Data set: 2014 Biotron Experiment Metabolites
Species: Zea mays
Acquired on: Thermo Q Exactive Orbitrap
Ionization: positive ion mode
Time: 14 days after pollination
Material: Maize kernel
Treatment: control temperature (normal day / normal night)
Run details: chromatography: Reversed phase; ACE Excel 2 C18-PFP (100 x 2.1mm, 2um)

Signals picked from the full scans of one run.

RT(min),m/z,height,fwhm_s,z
0.66,132.9986,4.3e7,3,1
0.66,129.0206,2.9e7,3,1
0.66,106.0049,2.4e7,3,1
0.66,151.0095,2.3e7,3,1
0.66,156.0146,1.5e7,3,1
0.66,241.9999,1.4e7,3,1
0.66,169.0463,1.3e7,4,1
0.66,111.0101,7.6e6,3,1
0.66,174.0252,7.5e6,3,1
0.66,82.5380,6.6e6,3,-
0.66,133.9996,5.5e6,3,1
0.66,164.0410,3.4e6,3,1
0.66,187.0570,2.1e6,4,-
0.66,114.0043,1.9e6,4,-
0.67,123.0144,3.6e7,3,1
0.67,218.9843,3.2e7,3,1
0.67,72.0818,8.6e6,3,1
0.67,200.9736,4.4e6,3,1
0.67,260.0107,3.0e6,3,-
0.67,89.1082,2.0e7,3,1
0.67,125.9868,5.2e6,36,1
0.67,143.9972,4.3e6,30,1
0.67,102.9710,3.9e6,11,-
0.67,79.0187,3.5e6,14,-
0.67,120.9815,2.4e6,11,-
0.68,251.1603,2.9e6,3,1
0.68,147.1134,1.1e7,3,1
0.69,120.0849,1.7e7,2,1
0.70,320.8675,7.3e6,2,1
0.70,236.9053,4.3e6,2,1
0.72,542.7337,4.3e6,2,1
0.72,274.8738,3.7e6,3,1
0.72,122.9252,9.5e7,3,1
0.72,290.8476,3.6e7,3,1
0.72,206.8868,3.0e7,3,1
0.72,458.7715,5.2e6,2,1
0.72,374.8100,2.8e6,3,1
0.73,296.8140,2.8e6,2,-
0.74,212.8526,9.4e6,2,-
0.74,140.0114,3.4e6,3,1
0.74,214.8504,2.0e6,2,-
0.74,181.9622,7.5e6,2,1
0.75,106.0507,1.0e7,1,-
0.75,208.9734,2.7e6,2,1
0.75,174.8967,1.2e7,3,-
0.75,194.0333,3.4e6,2,1
0.75,336.9497,3.1e6,4,1
0.75,213.0754,2.6e6,1,1
0.76,209.9570,2.7e6,2,1
0.76,76.0403,2.6e6,2,-
0.76,166.0704,2.0e6,6,1
0.76,175.1196,6.2e7,3,1
0.76,164.0745,4.7e7,6,-
0.76,106.0507,2.2e7,2,1
0.76,156.0774,1.3e7,4,1
0.76,171.0172,1.3e7,2,1
0.76,298.9939,7.8e6,4,1
0.76,172.0013,3.5e6,2,1
0.77,116.0350,6.1e6,3,1
0.77,88.0403,3.6e6,3,1
0.78,90.0559,2.3e8,2,1
0.78,134.0453,5.8e7,3,1
0.78,189.1603,9.2e6,2,1
0.78,91.0590,8.2e6,3,1
0.79,147.0770,2.5e8,3,1
0.79,185.0328,7.4e7,3,1
0.79,184.0739,4.4e7,3,1
0.79,272.1344,7.7e6,3,1
0.79,170.0929,3.2e6,4,1
0.79,321.1294,2.7e6,3,1
0.79,167.0222,2.3e6,3,1
0.79,221.0427,1.7e8,3,1
0.79,120.0661,5.2e7,3,1
0.79,222.0295,3.2e7,3,1
0.79,270.1188,7.0e6,3,1
0.79,169.0588,4.0e6,3,1
0.80,205.0691,3.1e7,3,1
0.80,200.1135,1.9e6,4,1
0.80,183.0871,3.3e7,5,1
0.80,165.0766,5.4e6,7,1
0.80,129.0553,5.3e6,5,-
0.81,219.0273,2.1e8,4,1
0.81,198.0977,3.8e7,4,1
0.81,180.0873,3.4e7,4,1
0.81,203.0533,3.1e7,4,1
0.81,130.0505,9.4e7,4,1
0.81,102.0558,2.2e7,5,1
0.81,186.0167,1.6e7,2,1
0.81,326.1271,7.5e6,2,1
0.81,408.0909,2.3e6,3,1
0.81,148.0560,2.3e6,2,-
0.81,148.1092,2.0e6,2,1
0.82,84.0454,4.6e6,3,-
0.82,170.0430,2.3e6,3,-
0.82,149.0578,1.9e6,3,-
0.82,296.0664,5.3e6,2,1
0.82,258.1105,4.3e6,2,1
0.82,144.0661,2.2e6,6,-
0.82,148.0126,2.2e6,3,1
0.83,351.0699,5.3e7,3,1
0.83,460.1680,1.3e7,2,1
0.83,117.0553,3.8e6,10,-
0.83,335.0952,6.1e6,3,1
0.83,158.1655,2.8e6,2,1
0.83,166.0538,2.7e6,2,1
0.83,402.1608,2.2e6,3,-
0.84,176.1036,1.7e7,2,1
0.84,330.1397,7.9e6,3,1
0.84,159.0769,3.9e6,2,1
0.84,146.0818,3.5e6,6,-
0.84,103.0399,2.2e6,9,1
0.84,189.1350,4.1e7,2,1
0.84,135.0482,3.0e6,3,-
0.85,87.0450,6.8e6,2,1
0.86,243.1837,1.9e6,1,-
0.86,104.1078,5.7e8,3,1
0.86,221.1862,3.5e7,1,1
0.86,118.0869,2.6e7,2,1
0.87,105.1046,2.0e6,3,1
0.88,381.0804,4.0e7,3,1
0.88,490.1780,1.3e7,7,1
0.88,399.1448,4.0e6,2,1
0.88,446.1881,3.4e6,2,1
0.88,448.1677,2.7e6,4,1
0.88,168.0660,2.5e6,2,1
0.88,462.1828,2.5e6,4,1
0.89,116.0713,3.1e8,2,1
0.89,127.0396,7.7e7,3,1
0.89,360.1505,4.9e7,3,1
0.89,145.0502,4.1e7,3,1
0.89,325.1138,3.3e7,2,1
0.89,85.0294,3.2e7,2,1
0.89,432.1724,2.1e7,3,1
0.89,97.0293,1.9e7,2,1
0.89,342.1405,1.3e7,2,1
0.89,458.1872,1.1e7,2,1
0.89,134.0817,8.4e6,3,1
0.89,289.0922,7.4e6,2,1
0.89,204.0873,5.7e6,2,1
0.89,109.0292,5.5e6,3,1
0.89,161.0927,4.8e6,2,1
0.89,522.2037,4.5e6,2,1
0.89,527.1596,4.1e6,2,1
0.89,543.1327,3.5e6,2,1
0.89,363.0692,3.1e6,1,1
0.89,271.0815,2.9e6,2,1
0.89,343.1245,2.7e6,3,1
0.89,405.0100,2.5e6,3,1
0.89,115.0398,2.5e6,3,1
0.89,259.0817,2.3e6,3,1
0.89,222.0977,2.2e6,2,1
0.89,135.0962,2.2e6,2,-
0.89,70.0662,2.1e6,2,-
0.89,138.0553,7.1e7,2,1
0.89,129.0665,5.0e6,2,1
0.89,99.0449,4.4e6,3,1
0.89,205.1187,4.2e6,2,1
0.89,276.1197,3.5e6,2,1
0.89,388.1814,3.3e6,3,1
0.89,179.0490,2.7e6,3,-
0.89,428.0373,2.1e6,3,-
0.89,148.0971,1.9e6,2,-
0.91,476.1624,5.6e6,5,1
0.91,261.0374,4.9e6,6,1
0.91,98.9849,4.3e6,7,-
0.91,175.1078,1.9e6,5,1
0.94,205.0685,3.1e6,4,1
0.94,281.0707,2.1e6,5,-
0.95,203.0528,7.8e6,5,1
0.97,533.1559,4.4e6,12,-
0.98,365.1050,4.4e7,15,1
1.03,200.0443,4.6e6,7,2
1.03,211.5524,3.2e6,7,2
1.07,362.0977,6.5e6,12,2
1.10,460.2031,3.0e6,6,1
1.11,258.0504,8.5e6,7,1
1.11,203.1509,2.9e6,7,-
1.14,157.0113,1.7e7,8,1
1.14,154.0027,8.2e6,7,-
1.15,306.9973,1.9e6,7,1
1.18,118.0868,1.1e8,10,1
1.18,72.0817,6.4e6,9,1
1.18,119.0900,6.3e6,10,1
1.18,116.5109,2.2e6,19,-
1.20,131.1183,1.9e6,8,-
1.23,177.0396,1.6e7,9,1
1.24,199.0214,4.6e6,9,1
1.24,175.0078,2.1e6,9,2
1.24,141.0185,3.2e6,9,-
1.27,219.0976,2.2e6,9,1
1.30,189.1235,3.4e6,11,1
1.30,137.5158,2.6e6,11,-
1.33,325.0437,4.6e6,15,1
1.50,104.1075,8.1e6,3,-
1.50,150.0587,3.2e7,7,1
1.50,133.0321,3.9e6,7,1
1.55,90.5266,3.3e6,43,-
1.57,104.1076,7.9e6,6,-
1.64,104.1077,7.6e6,5,-
1.67,308.0917,3.3e7,9,1
